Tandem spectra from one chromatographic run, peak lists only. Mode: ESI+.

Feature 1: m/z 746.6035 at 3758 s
|mass/charge|intensity|
|---:|---:|
|703.502|10.2|
|605.566|78.1|
|184.003|100.0|

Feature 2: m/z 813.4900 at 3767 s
|mass/charge|intensity|
|---:|---:|
|796.503|8.9|
|795.748|15.6|
|753.538|11.0|
|628.559|100.0|
|627.586|14.6|
|437.522|20.0|
|436.447|11.6|
|419.461|12.0|
|207.895|8.0|
|184.004|51.6|

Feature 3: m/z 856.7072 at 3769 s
|mass/charge|intensity|
|---:|---:|
|797.669|15.4|
|770.604|6.6|
|769.518|12.9|
|715.711|13.3|
|694.720|5.7|
|184.000|100.0|

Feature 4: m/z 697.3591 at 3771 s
|mass/charge|intensity|
|---:|---:|
|680.359|28.2|
|679.716|100.0|
|678.724|47.5|
|573.526|4.2|
|340.097|8.6|
|323.293|36.5|
|305.305|7.1|

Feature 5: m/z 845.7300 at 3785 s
|mass/charge|intensity|
|---:|---:|
|828.626|4.0|
|827.718|25.0|
|704.684|20.8|
|660.659|17.6|
|585.622|6.2|
|507.244|4.6|
|184.984|11.6|
|184.002|100.0|

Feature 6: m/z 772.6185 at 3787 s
|mass/charge|intensity|
|---:|---:|
|729.505|15.2|
|631.556|24.8|
|183.993|100.0|

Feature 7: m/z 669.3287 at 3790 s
|mass/charge|intensity|
|---:|---:|
|652.308|87.8|
|651.681|79.0|
|650.682|100.0|
|545.547|9.8|
|544.602|10.7|
|339.954|29.2|
|295.233|80.1|
|283.312|4.7|
|277.261|9.9|

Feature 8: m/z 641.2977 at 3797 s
|mass/charge|intensity|
|---:|---:|
|624.144|100.0|
|622.771|21.0|
|535.557|4.6|
|355.369|8.4|
|339.988|15.9|
|283.253|12.0|
|267.237|41.6|

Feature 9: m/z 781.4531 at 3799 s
|mass/charge|intensity|
|---:|---:|
|764.310|37.9|
|722.497|9.7|
|721.486|8.2|
|656.646|4.0|
|640.541|5.7|
|407.383|100.0|
|392.323|5.1|
|389.372|41.9|
|339.942|13.6|
|184.012|5.2|

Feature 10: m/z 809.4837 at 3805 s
|mass/charge|intensity|
|---:|---:|
|792.477|18.6|
|791.781|6.2|
|750.555|15.2|
|749.508|16.3|
|435.416|100.0|
|417.447|43.4|
|339.946|12.1|
|184.019|14.8|

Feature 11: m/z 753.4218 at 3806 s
|mass/charge|intensity|
|---:|---:|
|736.406|27.4|
|735.591|34.7|
|612.554|13.0|
|393.266|93.0|
|392.275|100.0|
|379.375|72.0|
|364.246|15.4|
|362.253|25.8|
|361.286|45.7|
|339.961|16.0|

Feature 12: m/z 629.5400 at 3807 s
|mass/charge|intensity|
|---:|---:|
|345.262|26.1|
|343.279|25.6|
|342.304|41.9|
|341.280|100.0|
|289.214|7.1|
|271.214|9.5|
|267.175|4.7|

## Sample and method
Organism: Homo sapiens
Acquired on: LTQ Orbitrap Velos
Preparation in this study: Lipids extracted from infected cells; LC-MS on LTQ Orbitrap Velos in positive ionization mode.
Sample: strain: 2B4; time: 24 h post-infection; dose: MOI 5; treatment: mock infection; method: lipidomics, positive ionization, LTQ Orbitrap Velos; material: cells
Title: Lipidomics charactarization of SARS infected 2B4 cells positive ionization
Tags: proteomics
